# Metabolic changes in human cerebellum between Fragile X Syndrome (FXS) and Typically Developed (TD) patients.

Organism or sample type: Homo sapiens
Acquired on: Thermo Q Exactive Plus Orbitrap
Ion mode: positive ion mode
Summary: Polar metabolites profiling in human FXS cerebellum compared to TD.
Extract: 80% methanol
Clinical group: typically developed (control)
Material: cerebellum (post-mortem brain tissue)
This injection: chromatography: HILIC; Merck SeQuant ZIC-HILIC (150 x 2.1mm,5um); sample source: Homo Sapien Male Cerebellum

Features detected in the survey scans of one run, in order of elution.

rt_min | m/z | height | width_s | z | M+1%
4.76 | 215.158 | 6.0e4 | 39 | - | -
4.78 | 114.057 | 1.8e5 | 13 | - | -
4.78 | 210.050 | 8.2e4 | 17 | - | -
4.78 | 215.103 | 7.1e4 | 20 | - | -
4.78 | 684.201 | 6.1e4 | 16 | - | -
4.78 | 233.113 | 6.0e4 | 22 | - | -
4.78 | 411.173 | 5.5e4 | 6 | - | -
4.78 | 156.150 | 4.6e4 | 16 | - | -
4.80 | 143.118 | 9.8e4 | 25 | - | -
4.80 | 166.109 | 9.3e4 | 14 | - | -
4.80 | 335.174 | 6.3e4 | 16 | - | -
4.80 | 142.086 | 6.3e4 | 22 | - | -
4.80 | 359.203 | 6.2e4 | 19 | - | -
4.80 | 685.202 | 4.5e4 | 12 | - | -
4.80 | 181.053 | 4.0e4 | 10 | - | -
4.83 | 91.055 | 2.3e5 | 14 | - | -
4.83 | 219.033 | 1.2e5 | 13 | - | -
4.83 | 217.027 | 9.4e4 | 10 | - | -
4.83 | 121.065 | 7.8e4 | 9 | - | -
4.83 | 130.086 | 7.1e4 | 17 | - | -
4.83 | 285.181 | 5.3e4 | 16 | - | -
4.83 | 171.109 | 4.8e4 | 13 | - | -
4.83 | 436.342 | 4.1e4 | 17 | - | -
4.83 | 109.102 | 3.2e4 | 9 | - | -
4.85 | 146.081 | 3.2e5 | 22 | - | -
4.85 | 387.085 | 3.0e5 | 9 | - | -
4.85 | 125.071 | 2.5e5 | 16 | - | -
4.85 | 187.108 | 1.5e5 | 12 | - | -
4.85 | 389.080 | 1.2e5 | 9 | - | -
4.85 | 148.076 | 1.1e5 | 10 | - | -
4.85 | 212.085 | 9.8e4 | 14 | - | -
4.85 | 409.066 | 8.6e4 | 10 | - | -
4.85 | 192.102 | 8.5e4 | 13 | - | -
4.85 | 128.071 | 7.8e4 | 14 | - | -
4.85 | 478.146 | 7.7e4 | 9 | - | -
4.85 | 333.156 | 7.2e4 | 29 | - | -
4.85 | 209.068 | 7.2e4 | 13 | - | -
4.85 | 272.160 | 6.9e4 | 27 | - | -
4.85 | 193.095 | 5.9e4 | 12 | - | -
4.85 | 265.028 | 5.9e4 | 13 | - | -
4.85 | 343.198 | 5.8e4 | 10 | - | -
4.85 | 171.138 | 5.1e4 | 65 | - | -
4.85 | 178.016 | 4.7e4 | 13 | - | -
4.85 | 99.092 | 4.5e4 | 17 | - | -
4.85 | 280.059 | 4.4e4 | 7 | - | -
4.85 | 157.097 | 3.6e4 | 17 | - | -
4.88 | 143.082 | 2.6e5 | 12 | - | -
4.88 | 207.113 | 2.1e5 | 13 | - | -
4.88 | 194.085 | 2.1e5 | 17 | - | -
4.88 | 278.117 | 1.5e5 | 19 | - | -
4.88 | 312.192 | 1.4e5 | 20 | - | -
4.88 | 211.105 | 1.3e5 | 13 | - | -
4.88 | 552.163 | 1.0e5 | 7 | - | -
4.88 | 113.035 | 1.0e5 | 14 | - | -
4.88 | 219.043 | 9.5e4 | 12 | - | -
4.88 | 456.245 | 9.2e4 | 13 | - | -
4.88 | 241.116 | 8.3e4 | 10 | - | -
4.88 | 227.079 | 7.3e4 | 10 | - | -
4.88 | 311.123 | 7.1e4 | 10 | - | -
4.88 | 260.070 | 7.1e4 | 12 | - | -
4.88 | 217.118 | 7.0e4 | 13 | - | -
4.88 | 531.407 | 6.2e4 | 42 | - | -
4.88 | 105.070 | 6.0e4 | 10 | - | -
4.88 | 229.118 | 6.0e4 | 20 | - | -
4.88 | 119.073 | 5.9e4 | 9 | - | -
4.88 | 356.181 | 3.9e4 | 7 | - | -
4.88 | 226.024 | 3.6e4 | 12 | - | -
4.88 | 101.060 | 3.5e4 | 12 | - | -
4.88 | 126.091 | 3.0e4 | 10 | - | -
4.90 | 369.213 | 2.7e5 | 10 | - | -
4.90 | 166.077 | 1.8e5 | 14 | - | -
4.90 | 263.032 | 1.8e5 | 13 | - | -
4.90 | 121.078 | 1.6e5 | 12 | - | -
4.90 | 197.090 | 1.4e5 | 12 | - | -
4.90 | 166.098 | 1.3e5 | 7 | - | -
4.90 | 212.106 | 1.2e5 | 13 | - | -
4.90 | 166.064 | 1.1e5 | 6 | - | -
4.90 | 237.090 | 1.0e5 | 20 | - | -
4.90 | 178.006 | 1.0e5 | 12 | - | -
4.90 | 110.072 | 9.2e4 | 19 | - | -
4.90 | 342.156 | 9.0e4 | 12 | - | -
4.90 | 212.103 | 8.2e4 | 9 | - | -
4.90 | 213.094 | 7.2e4 | 25 | - | -
4.90 | 105.066 | 7.1e4 | 10 | - | -
4.90 | 93.070 | 6.8e4 | 13 | - | -
4.90 | 358.233 | 6.6e4 | 13 | - | -
4.90 | 457.232 | 6.2e4 | 7 | - | -
4.90 | 215.094 | 5.9e4 | 13 | - | -
4.90 | 308.183 | 5.2e4 | 7 | - | -
4.90 | 117.139 | 5.1e4 | 9 | - | -
4.90 | 299.118 | 4.5e4 | 14 | - | -
4.90 | 269.130 | 4.5e4 | 12 | - | -
4.93 | 114.092 | 3.3e5 | 194 | - | -
4.93 | 416.213 | 2.1e5 | 14 | - | -
4.93 | 214.099 | 1.2e5 | 13 | - | -
4.93 | 283.129 | 1.0e5 | 20 | - | -
4.93 | 316.234 | 9.0e4 | 20 | - | -
4.93 | 386.195 | 6.2e4 | 12 | - | -
4.93 | 267.173 | 6.2e4 | 13 | - | -
4.93 | 133.134 | 5.5e4 | 12 | - | -
4.93 | 313.176 | 5.3e4 | 14 | - | -
4.93 | 166.113 | 5.1e4 | 10 | - | -
4.93 | 239.106 | 4.9e4 | 13 | - | -
4.93 | 290.134 | 3.8e4 | 13 | - | -
4.93 | 304.175 | 3.2e4 | 10 | - | -
4.95 | 200.128 | 1.5e5 | 30 | - | -
4.95 | 158.081 | 1.1e5 | 16 | - | -
4.95 | 299.135 | 7.0e4 | 27 | - | -
4.95 | 365.182 | 6.5e4 | 10 | - | -
4.95 | 269.124 | 6.1e4 | 13 | - | -
4.95 | 130.050 | 6.0e4 | 12 | - | -
4.95 | 161.096 | 4.7e4 | 12 | - | -
4.95 | 116.962 | 4.5e4 | 10 | - | -
4.95 | 220.133 | 4.0e4 | 9 | - | -
4.97 | 134.081 | 7.4e4 | 22 | - | -
4.97 | 189.087 | 6.4e4 | 13 | - | -
4.97 | 297.242 | 3.5e4 | 9 | - | -
4.97 | 150.027 | 3.4e4 | 10 | - | -
5.00 | 126.066 | 1.7e5 | 12 | - | -
5.00 | 172.133 | 5.1e4 | 16 | - | -
5.00 | 155.997 | 3.7e4 | 17 | - | -
5.02 | 119.035 | 1.9e5 | 6 | - | -
5.02 | 277.127 | 9.1e4 | 24 | - | -
5.02 | 276.180 | 6.8e4 | 17 | - | -
5.02 | 561.473 | 6.3e4 | 48 | - | -
5.02 | 161.111 | 5.5e4 | 6 | - | -
5.02 | 250.105 | 5.2e4 | 7 | - | -
5.02 | 124.087 | 4.5e4 | 9 | - | -
5.05 | 137.027 | 3.1e5 | 10 | - | -
5.05 | 137.029 | 3.0e5 | 17 | - | -
5.05 | 208.064 | 2.0e5 | 17 | - | -
5.05 | 281.113 | 1.6e5 | 16 | - | -
5.05 | 225.146 | 1.3e5 | 19 | - | -
5.05 | 333.718 | 1.1e5 | 32 | - | -
5.05 | 130.106 | 6.8e4 | 22 | - | -
5.05 | 140.126 | 5.4e4 | 10 | - | -
5.07 | 183.101 | 2.8e5 | 14 | - | -
5.07 | 89.108 | 2.6e5 | 80 | - | -
5.07 | 137.097 | 2.6e5 | 14 | - | -
5.07 | 224.114 | 1.9e5 | 14 | - | -
5.07 | 182.094 | 7.2e4 | 7 | - | -
5.07 | 83.086 | 4.9e4 | 23 | - | -
5.09 | 146.980 | 1.1e5 | 25 | - | -
5.09 | 94.066 | 7.5e4 | 9 | - | -
5.09 | 307.151 | 6.4e4 | 20 | - | -
5.09 | 329.182 | 5.6e4 | 29 | - | -
5.09 | 113.060 | 5.5e4 | 23 | - | -
5.09 | 120.102 | 5.0e4 | 20 | - | -
5.12 | 119.035 | 3.3e5 | 9 | - | -
5.12 | 275.018 | 1.1e5 | 13 | - | -
5.12 | 154.072 | 7.1e4 | 14 | - | -
5.12 | 370.115 | 6.9e4 | 24 | - | -
5.12 | 124.087 | 6.7e4 | 11 | - | -
5.12 | 127.123 | 5.1e4 | 24 | - | -
5.12 | 192.138 | 3.8e4 | 12 | - | -
5.14 | 112.087 | 2.4e5 | 97 | - | -
5.14 | 181.010 | 1.6e5 | 16 | - | -
5.14 | 94.040 | 1.3e5 | 12 | - | -
5.14 | 274.274 | 1.0e5 | 10 | - | -
5.14 | 236.150 | 1.0e5 | 14 | - | -
5.14 | 124.112 | 8.6e4 | 7 | - | -
5.14 | 210.135 | 6.6e4 | 7 | - | -
5.14 | 398.265 | 5.3e4 | 33 | - | -
5.14 | 489.361 | 5.3e4 | 40 | - | -
5.14 | 97.027 | 3.7e4 | 13 | - | -
5.17 | 200.054 | 3.6e5 | 17 | - | -
5.17 | 152.071 | 1.8e5 | 14 | - | -
5.17 | 160.025 | 1.4e5 | 16 | - | -
5.17 | 111.021 | 1.2e5 | 17 | - | -
5.17 | 129.139 | 1.0e5 | 24 | - | -
5.17 | 382.183 | 6.6e4 | 22 | - | -
5.17 | 414.739 | 4.6e4 | 11 | - | -
5.19 | 311.040 | 2.6e5 | 17 | 1 | 17
5.19 | 137.056 | 2.3e5 | 14 | - | -
5.19 | 196.984 | 9.9e4 | 13 | - | -
5.19 | 159.021 | 6.1e4 | 11 | - | -
5.19 | 113.071 | 6.0e4 | 80 | - | -
5.19 | 296.063 | 5.8e4 | 16 | - | -
5.21 | 175.999 | 1.1e5 | 17 | - | -
5.21 | 251.992 | 9.7e4 | 16 | - | -
5.21 | 404.165 | 7.8e4 | 17 | - | -
5.21 | 156.077 | 7.7e4 | 39 | - | -
5.21 | 112.051 | 7.5e4 | 19 | - | -
5.21 | 752.514 | 7.1e4 | 23 | - | -
5.21 | 279.101 | 7.0e4 | 26 | - | -
5.21 | 178.086 | 6.9e4 | 10 | - | -
5.21 | 105.074 | 4.9e4 | 48 | - | -
5.21 | 369.428 | 4.0e4 | 26 | - | -
5.24 | 258.120 | 2.2e5 | 16 | - | -
5.24 | 283.140 | 1.1e5 | 20 | - | -
5.24 | 708.513 | 7.7e4 | 24 | - | -
5.24 | 89.071 | 6.0e4 | 66 | - | -
5.24 | 140.126 | 5.6e4 | 52 | - | -
5.24 | 258.953 | 5.0e4 | 16 | - | -
5.24 | 292.129 | 4.0e4 | 10 | - | -
5.24 | 287.081 | 3.0e4 | 19 | - | -
5.26 | 124.087 | 6.3e4 | 7 | - | -
5.26 | 156.150 | 4.0e4 | 23 | - | -
5.26 | 244.190 | 3.1e4 | 10 | - | -
5.29 | 372.186 | 3.3e5 | 16 | 1 | 18
5.29 | 341.157 | 3.0e5 | 16 | - | -
5.29 | 209.092 | 1.5e5 | 11 | - | -
5.29 | 502.410 | 6.8e4 | 14 | - | -
5.29 | 94.066 | 6.3e4 | 26 | - | -
5.29 | 142.086 | 5.8e4 | 32 | - | -
5.29 | 258.279 | 5.1e4 | 51 | - | -
5.29 | 424.363 | 3.8e4 | 20 | - | -
5.29 | 180.102 | 3.5e4 | 22 | - | -
5.29 | 164.136 | 3.5e4 | 11 | - | -
5.31 | 133.099 | 2.7e5 | 7 | - | -
5.31 | 346.197 | 6.0e4 | 14 | - | -
5.31 | 248.054 | 5.4e4 | 9 | - | -
5.31 | 102.067 | 5.3e4 | 10 | - | -
5.31 | 514.312 | 5.2e4 | 16 | - | -
5.31 | 452.206 | 4.9e4 | 9 | - | -
5.31 | 334.002 | 4.0e4 | 10 | - | -
5.31 | 130.162 | 3.9e4 | 9 | - | -
5.31 | 253.118 | 3.8e4 | 9 | - | -
5.31 | 760.219 | 3.5e4 | 10 | - | -
5.31 | 175.071 | 2.9e4 | 7 | - | -
5.31 | 241.180 | 2.7e4 | 11 | - | -
5.33 | 132.151 | 1.1e5 | 10 | - | -
5.33 | 121.072 | 1.1e5 | 11 | - | -
5.33 | 147.076 | 9.2e4 | 25 | - | -
5.33 | 132.087 | 8.6e4 | 14 | - | -
5.33 | 176.066 | 7.9e4 | 29 | - | -
5.33 | 289.080 | 5.8e4 | 9 | - | -
5.33 | 156.007 | 5.6e4 | 14 | - | -
5.33 | 343.093 | 5.3e4 | 13 | - | -
5.33 | 122.077 | 5.2e4 | 29 | - | -
5.33 | 269.137 | 4.4e4 | 10 | - | -
5.33 | 181.014 | 4.2e4 | 16 | - | -
5.33 | 228.134 | 4.2e4 | 23 | - | -
5.33 | 221.074 | 4.0e4 | 9 | - | -
5.33 | 400.305 | 2.7e4 | 14 | - | -
5.36 | 132.109 | 2.6e5 | 12 | - | -
5.36 | 228.098 | 1.6e5 | 10 | - | -
5.36 | 450.210 | 1.6e5 | 10 | - | -
5.36 | 243.170 | 1.2e5 | 13 | - | -
5.36 | 185.048 | 1.2e5 | 16 | - | -
5.36 | 132.110 | 1.2e5 | 9 | - | -
5.36 | 132.091 | 1.0e5 | 10 | - | -
5.36 | 416.205 | 9.3e4 | 12 | - | -
5.36 | 114.980 | 6.8e4 | 11 | - | -
5.36 | 215.158 | 5.6e4 | 13 | - | -
5.36 | 260.124 | 5.5e4 | 10 | - | -
5.36 | 141.983 | 5.5e4 | 30 | - | -
5.36 | 230.248 | 5.3e4 | 62 | - | -
5.36 | 350.192 | 4.8e4 | 10 | - | -
5.36 | 105.045 | 4.7e4 | 88 | - | -
5.36 | 303.166 | 4.4e4 | 26 | - | -
5.36 | 226.085 | 3.4e4 | 9 | - | -
5.36 | 425.301 | 3.2e4 | 9 | - | -
5.38 | 140.986 | 1.7e5 | 39 | - | -
5.38 | 341.098 | 1.6e5 | 12 | - | -
5.38 | 227.100 | 1.1e5 | 13 | - | -
5.38 | 132.052 | 1.1e5 | 13 | - | -
5.38 | 370.233 | 8.3e4 | 13 | - | -
5.38 | 229.048 | 5.5e4 | 11 | - | -
5.38 | 248.070 | 5.3e4 | 10 | - | -
5.38 | 193.095 | 5.2e4 | 17 | - | -
5.38 | 274.067 | 5.1e4 | 10 | - | -
5.38 | 193.064 | 4.8e4 | 9 | - | -
5.38 | 112.076 | 4.8e4 | 61 | - | -
5.38 | 353.208 | 4.7e4 | 25 | - | -
5.38 | 393.176 | 4.3e4 | 7 | - | -
5.38 | 357.072 | 4.2e4 | 9 | - | -
5.38 | 184.038 | 3.2e4 | 9 | - | -
5.38 | 155.997 | 3.2e4 | 23 | - | -
5.40 | 146.980 | 2.1e5 | 6 | - | -
5.40 | 136.076 | 1.6e5 | 29 | - | -
5.40 | 132.094 | 1.6e5 | 13 | - | -
5.40 | 124.087 | 1.0e5 | 7 | - | -
5.40 | 156.042 | 1.0e5 | 20 | - | -
5.40 | 174.076 | 8.0e4 | 14 | - | -
5.40 | 229.118 | 7.6e4 | 27 | - | -
5.40 | 457.232 | 7.3e4 | 17 | - | -
5.40 | 264.101 | 7.2e4 | 20 | - | -
5.40 | 221.092 | 5.3e4 | 9 | - | -
5.40 | 247.142 | 5.2e4 | 23 | - | -
5.40 | 186.197 | 4.1e4 | 17 | - | -
5.40 | 181.027 | 3.8e4 | 9 | - | -
5.43 | 290.171 | 3.1e5 | 22 | 1 | 17
5.43 | 328.096 | 9.1e4 | 16 | - | -
5.43 | 191.048 | 7.2e4 | 13 | - | -
5.43 | 259.104 | 4.1e4 | 9 | - | -
5.43 | 285.063 | 4.0e4 | 7 | - | -
5.43 | 136.062 | 3.8e4 | 6 | - | -
5.43 | 123.078 | 3.8e4 | 7 | - | -
5.45 | 261.084 | 1.5e5 | 26 | - | -
5.45 | 203.049 | 1.4e5 | 12 | - | -
5.45 | 277.058 | 1.3e5 | 26 | - | -
5.45 | 160.097 | 5.7e4 | 35 | - | -
5.45 | 231.097 | 5.2e4 | 22 | - | -
5.45 | 176.092 | 4.9e4 | 12 | - | -
5.45 | 154.086 | 4.0e4 | 10 | - | -
5.45 | 304.175 | 3.4e4 | 16 | - | -
5.45 | 114.105 | 3.1e4 | 9 | - | -
5.45 | 180.159 | 2.9e4 | 19 | - | -
5.45 | 126.092 | 2.7e4 | 10 | - | -
5.48 | 168.077 | 1.0e5 | 12 | - | -
5.48 | 228.117 | 6.5e4 | 17 | - | -
5.48 | 150.991 | 4.7e4 | 32 | - | -
5.48 | 358.233 | 4.1e4 | 27 | - | -
5.50 | 74.099 | 1.1e5 | 23 | - | -
5.50 | 271.073 | 9.7e4 | 19 | - | -
5.50 | 158.081 | 8.0e4 | 22 | - | -
5.50 | 276.119 | 6.3e4 | 13 | - | -
5.50 | 294.166 | 5.5e4 | 13 | - | -
5.50 | 228.196 | 4.5e4 | 17 | - | -
5.53 | 212.084 | 1.1e5 | 35 | - | -
5.53 | 321.177 | 9.7e4 | 12 | - | -
5.53 | 758.220 | 7.7e4 | 39 | - | -
5.53 | 112.095 | 4.2e4 | 12 | - | -
5.53 | 113.060 | 4.1e4 | 12 | - | -
5.53 | 129.055 | 3.6e4 | 10 | - | -
5.55 | 85.029 | 1.5e5 | 16 | - | -
5.55 | 137.040 | 9.6e4 | 7 | - | -
5.55 | 400.244 | 7.0e4 | 109 | - | -
5.55 | 708.512 | 6.2e4 | 67 | - | -
5.55 | 340.267 | 5.8e4 | 16 | - | -
5.55 | 210.087 | 5.7e4 | 16 | - | -
5.55 | 109.101 | 3.4e4 | 22 | - | -
5.55 | 91.095 | 3.4e4 | 17 | - | -
5.57 | 184.060 | 3.3e5 | 13 | 1 | 11
5.57 | 84.045 | 1.9e5 | 19 | - | -
5.57 | 201.087 | 1.6e5 | 17 | - | -
5.57 | 112.051 | 1.2e5 | 14 | - | -
5.57 | 186.087 | 7.7e4 | 12 | - | -
5.57 | 346.208 | 5.1e4 | 14 | - | -
5.60 | 257.053 | 3.2e5 | 12 | - | -
5.60 | 202.071 | 2.2e5 | 12 | - | -
5.60 | 319.140 | 1.8e5 | 30 | 1 | 23
5.60 | 240.106 | 1.5e5 | 27 | - | -
5.60 | 86.094 | 1.2e5 | 13 | - | -
5.60 | 132.120 | 8.0e4 | 26 | - | -
5.60 | 249.108 | 6.5e4 | 13 | - | -
5.60 | 286.238 | 6.0e4 | 106 | - | -
5.60 | 427.108 | 4.9e4 | 9 | - | -
5.60 | 117.139 | 4.9e4 | 30 | - | -
5.60 | 145.050 | 4.4e4 | 12 | - | -
5.60 | 340.171 | 4.2e4 | 10 | - | -
5.60 | 292.103 | 4.0e4 | 16 | - | -
5.62 | 207.080 | 1.6e5 | 22 | - | -
5.62 | 357.188 | 1.3e5 | 16 | - | -
5.62 | 137.041 | 1.3e5 | 14 | - | -
5.62 | 400.182 | 1.1e5 | 7 | - | -
5.62 | 509.160 | 1.0e5 | 7 | - | -
5.62 | 507.183 | 7.4e4 | 13 | - | -
5.62 | 537.168 | 6.9e4 | 7 | - | -
5.62 | 158.118 | 6.2e4 | 59 | - | -
5.62 | 215.158 | 5.6e4 | 17 | - | -
5.62 | 220.095 | 4.9e4 | 13 | - | -
5.62 | 171.117 | 4.6e4 | 17 | - | -
5.62 | 188.092 | 3.8e4 | 16 | - | -
5.62 | 610.183 | 3.6e4 | 12 | - | -
5.65 | 130.086 | 2.4e5 | 20 | - | -
5.65 | 106.087 | 2.2e5 | 13 | - | -
5.65 | 133.099 | 1.8e5 | 10 | - | -
5.65 | 502.158 | 1.3e5 | 23 | - | -
5.65 | 190.107 | 9.9e4 | 138 | - | -
5.65 | 215.094 | 5.7e4 | 87 | - | -
5.65 | 147.055 | 4.9e4 | 16 | - | -
5.65 | 186.185 | 4.8e4 | 16 | - | -
5.65 | 174.007 | 4.4e4 | 17 | - | -
5.65 | 111.044 | 2.7e4 | 9 | - | -
5.67 | 575.124 | 2.0e5 | 10 | - | -
5.67 | 263.081 | 1.3e5 | 125 | - | -
5.67 | 80.050 | 1.3e5 | 14 | - | -
5.67 | 220.133 | 6.4e4 | 84 | - | -
5.67 | 107.071 | 5.9e4 | 14 | - | -
5.67 | 213.087 | 5.2e4 | 16 | - | -
5.67 | 420.331 | 4.8e4 | 91 | - | -
5.67 | 500.210 | 4.4e4 | 13 | - | -
5.67 | 110.035 | 4.0e4 | 14 | - | -
5.67 | 208.133 | 3.7e4 | 16 | - | -
5.69 | 443.152 | 2.7e5 | 9 | - | -
5.69 | 332.096 | 1.2e5 | 13 | - | -
5.69 | 118.099 | 1.1e5 | 7 | - | -
5.69 | 337.072 | 7.4e4 | 10 | - | -
5.69 | 79.042 | 7.0e4 | 19 | - | -
5.69 | 124.087 | 6.8e4 | 10 | - | -
5.69 | 134.081 | 6.7e4 | 23 | - | -
5.69 | 489.361 | 5.0e4 | 44 | - | -
5.69 | 219.174 | 3.5e4 | 23 | - | -
5.72 | 123.055 | 3.4e5 | 29 | - | -
5.72 | 150.051 | 2.2e5 | 12 | - | -
5.72 | 235.165 | 1.3e5 | 9 | - | -
5.72 | 274.092 | 8.4e4 | 17 | - | -
5.72 | 174.113 | 8.2e4 | 16 | - | -
5.72 | 150.048 | 6.5e4 | 10 | - | -
5.72 | 225.196 | 5.6e4 | 32 | - | -
5.72 | 125.107 | 5.3e4 | 87 | - | -
5.72 | 413.141 | 4.5e4 | 16 | - | -
5.72 | 114.105 | 4.1e4 | 58 | - | -
5.74 | 219.080 | 3.1e5 | 23 | - | -
5.74 | 386.159 | 2.2e5 | 13 | 1 | 25
5.74 | 250.663 | 1.5e5 | 14 | 2 | 38
5.74 | 276.155 | 1.4e5 | 19 | - | -
5.74 | 194.022 | 8.6e4 | 13 | - | -
